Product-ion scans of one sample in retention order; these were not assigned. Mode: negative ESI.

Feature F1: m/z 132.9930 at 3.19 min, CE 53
68.996;100
91.993;27
112.987;12
59.891;9
108.990;8
67.100;8
73.083;7

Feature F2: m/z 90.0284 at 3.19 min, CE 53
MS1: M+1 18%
90.028;100
73.160;13
56.865;12
60.172;12
68.343;12
50.645;12

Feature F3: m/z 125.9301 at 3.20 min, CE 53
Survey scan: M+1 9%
125.931;100
91.990;33
114.575;29
91.237;28
67.753;24
51.806;23

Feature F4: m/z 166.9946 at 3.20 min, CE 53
68.996;100
91.992;78
67.660;30
67.013;25
53.429;23
72.181;23
59.769;23
68.221;22

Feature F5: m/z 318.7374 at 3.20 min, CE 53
126.907;100
318.739;9
228.417;4
91.993;4
84.551;3
256.621;3
83.418;3
120.646;3
82.777;3

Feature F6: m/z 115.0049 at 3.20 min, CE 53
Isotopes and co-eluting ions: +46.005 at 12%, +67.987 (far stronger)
68.996;100
91.993;90
50.198;70

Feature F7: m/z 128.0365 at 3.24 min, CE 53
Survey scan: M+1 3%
128.037;100
91.993;39
91.988;15
56.468;14
62.658;13

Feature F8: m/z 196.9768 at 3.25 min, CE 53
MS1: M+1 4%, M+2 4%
59.014;100
96.961;89
80.966;52
60.017;42
100.014;36
179.969;29
91.993;26
118.024;24
91.989;22
72.018;22
177.010;19
53.995;15

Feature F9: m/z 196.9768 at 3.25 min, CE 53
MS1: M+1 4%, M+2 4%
59.014;100
91.991;84
98.957;81
82.961;60
81.954;32
180.962;30
99.010;26

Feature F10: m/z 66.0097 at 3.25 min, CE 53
66.010;100
62.254;1
63.728;1

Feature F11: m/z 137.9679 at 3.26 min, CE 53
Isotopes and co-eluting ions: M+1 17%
137.968;100
79.958;24
77.012;21
58.041;20
98.057;19

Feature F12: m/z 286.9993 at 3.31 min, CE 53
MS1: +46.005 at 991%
59.014;100
91.992;72
103.005;29
274.792;20
275.841;15
87.106;14
246.846;14
111.085;13

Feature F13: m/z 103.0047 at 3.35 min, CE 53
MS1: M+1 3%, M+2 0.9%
59.014;100
103.005;7

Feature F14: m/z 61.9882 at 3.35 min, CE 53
61.988;100

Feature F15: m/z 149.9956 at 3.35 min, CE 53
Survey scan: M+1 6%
149.996;100
106.006;56
114.049;19
70.929;17
58.067;16

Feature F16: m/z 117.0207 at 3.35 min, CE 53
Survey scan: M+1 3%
73.030;100
117.021;25
91.994;11
99.010;8
91.987;5
99.927;4

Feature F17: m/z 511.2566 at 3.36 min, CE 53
79.958;100
511.255;65
80.966;14
106.982;8
124.009;4
80.957;2
91.989;2
91.994;1

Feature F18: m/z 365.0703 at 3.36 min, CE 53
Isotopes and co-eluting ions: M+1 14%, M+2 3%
241.124;100
79.958;60
121.031;52
365.069;44
267.103;27
91.991;25
149.062;19
285.113;16
106.044;15
160.054;15
133.068;8
331.719;6
284.894;6
60.901;5
50.998;4

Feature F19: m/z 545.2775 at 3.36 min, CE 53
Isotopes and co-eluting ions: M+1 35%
96.961;100
545.278;53
79.958;45
91.991;6
80.966;5
247.141;2
69.035;2
98.957;2
95.953;2
178.811;1
51.900;1

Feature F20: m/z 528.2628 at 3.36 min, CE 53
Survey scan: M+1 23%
79.958;100
528.263;65
80.966;25
124.009;20
91.992;10
106.982;7
342.176;5
96.961;5
93.974;3
482.262;3
510.249;2
167.909;2
98.010;2

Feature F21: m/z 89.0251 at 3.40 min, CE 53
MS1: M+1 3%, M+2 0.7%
89.025;100
71.014;3
87.009;2
80.032;1

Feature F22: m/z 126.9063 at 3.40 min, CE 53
126.906;100
82.947;17
91.993;1
91.921;1
58.902;1

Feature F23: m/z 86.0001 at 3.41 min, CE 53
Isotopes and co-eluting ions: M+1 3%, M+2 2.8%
72.105;100
76.832;91

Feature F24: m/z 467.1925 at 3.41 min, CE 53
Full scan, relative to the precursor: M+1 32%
467.195;100
122.039;59
135.046;48
71.014;45
75.009;32
59.014;29
247.170;25
91.992;24
325.950;24
290.154;23
85.030;21

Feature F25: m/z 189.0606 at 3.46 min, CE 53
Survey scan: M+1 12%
129.040;100
103.060;84
129.021;76
102.057;73
91.991;61
59.014;60
189.060;54
60.017;47
99.009;41
145.071;40
171.051;34
80.003;29
88.072;28
76.910;26

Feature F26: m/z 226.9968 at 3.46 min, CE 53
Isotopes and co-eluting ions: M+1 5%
91.994;100
112.989;67
84.886;65

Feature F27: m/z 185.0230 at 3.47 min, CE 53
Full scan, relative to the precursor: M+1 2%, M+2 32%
68.996;100
91.990;65
111.038;31
79.882;31

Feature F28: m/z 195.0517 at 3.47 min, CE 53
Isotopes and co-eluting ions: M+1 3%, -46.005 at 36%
59.014;100
71.014;53
62.047;38
60.085;35
64.020;34

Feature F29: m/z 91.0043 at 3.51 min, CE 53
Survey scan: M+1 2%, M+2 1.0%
85.148;100
60.251;93
54.677;92
54.029;84

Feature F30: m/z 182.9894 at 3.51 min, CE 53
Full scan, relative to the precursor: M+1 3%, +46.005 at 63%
68.996;100
112.987;26

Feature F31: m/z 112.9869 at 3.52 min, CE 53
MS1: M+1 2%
68.996;100
112.987;3
91.994;1

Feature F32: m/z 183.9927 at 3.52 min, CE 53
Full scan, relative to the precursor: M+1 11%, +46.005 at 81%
68.996;100
69.999;53
113.990;22
112.987;10
94.081;5
82.910;5
81.072;4

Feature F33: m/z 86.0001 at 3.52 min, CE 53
86.000;100
71.632;6
84.338;6
62.830;5
71.885;5
63.795;5
52.997;5

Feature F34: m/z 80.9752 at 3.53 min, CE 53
79.093;100
54.191;78
68.233;77
76.442;75

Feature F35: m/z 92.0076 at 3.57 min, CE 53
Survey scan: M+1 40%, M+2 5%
60.512;100
82.704;98
86.803;88
53.369;87
69.589;82
77.985;81
64.858;77
57.471;73

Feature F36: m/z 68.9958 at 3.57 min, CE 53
57.957;100
56.505;95

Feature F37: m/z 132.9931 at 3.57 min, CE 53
68.996;100
112.987;14
91.993;9
91.073;7
63.990;6

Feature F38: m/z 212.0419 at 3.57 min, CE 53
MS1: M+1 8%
61.988;100
91.991;4
137.524;3
72.833;3
68.788;2
61.847;2

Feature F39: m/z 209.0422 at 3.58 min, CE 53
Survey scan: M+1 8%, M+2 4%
61.988;100
146.047;6
74.025;5
122.904;4
148.072;4
161.800;3
144.024;3
143.062;3
85.063;3

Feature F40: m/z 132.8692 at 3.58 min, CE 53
68.996;100
132.869;70
112.987;14
91.993;13
91.989;7
80.004;6

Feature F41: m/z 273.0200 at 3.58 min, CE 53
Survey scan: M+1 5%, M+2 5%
68.996;100
91.994;41
91.988;39
259.040;28
89.025;27
187.993;21
156.157;19

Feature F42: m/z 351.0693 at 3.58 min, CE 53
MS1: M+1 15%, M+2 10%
351.070;100
316.744;74
91.992;71
348.739;67
71.989;55

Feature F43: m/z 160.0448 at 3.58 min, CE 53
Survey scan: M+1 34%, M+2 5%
61.988;100
69.615;97
84.904;96
85.477;91
53.680;84
53.573;82

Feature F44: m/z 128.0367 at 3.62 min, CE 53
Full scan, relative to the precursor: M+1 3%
128.037;100
91.992;37
69.048;15
75.893;14
88.110;14

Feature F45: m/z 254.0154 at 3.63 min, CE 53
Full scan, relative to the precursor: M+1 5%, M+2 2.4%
61.988;100
177.698;3
82.139;2
72.464;2
74.635;2
63.165;2
51.861;2
50.559;2

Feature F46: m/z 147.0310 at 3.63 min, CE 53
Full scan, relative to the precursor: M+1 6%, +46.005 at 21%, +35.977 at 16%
85.030;100
118.533;80
117.524;79
72.944;75
62.603;70
51.297;61
51.916;54

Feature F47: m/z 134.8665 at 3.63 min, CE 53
134.867;100
89.025;27
92.027;15
105.135;8
132.140;8

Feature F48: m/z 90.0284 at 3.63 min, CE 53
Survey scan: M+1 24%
90.029;100
62.360;24
60.377;24
60.345;23
59.067;20
60.081;19

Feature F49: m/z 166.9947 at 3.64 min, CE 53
68.996;100
91.992;27
107.070;21
75.978;18
91.004;18

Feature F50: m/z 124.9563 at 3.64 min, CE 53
96.961;100
61.988;17
91.990;10
108.893;8

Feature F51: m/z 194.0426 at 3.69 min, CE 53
61.988;100
91.993;8
188.121;6
55.947;4

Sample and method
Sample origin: Mus musculus
Instrument: Thermo Q Exactive Orbitrap
Study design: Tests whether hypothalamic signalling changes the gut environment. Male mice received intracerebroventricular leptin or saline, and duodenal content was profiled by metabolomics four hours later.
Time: 4 h after injection
Treatment: vehicle (saline)
Material: duodenum intestinal content
Sample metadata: treatment group: Vehicle; chromatography: HILIC; Merck SeQuant ZIC-HILIC (150 x 2.1 mm, 5 µm)
Project: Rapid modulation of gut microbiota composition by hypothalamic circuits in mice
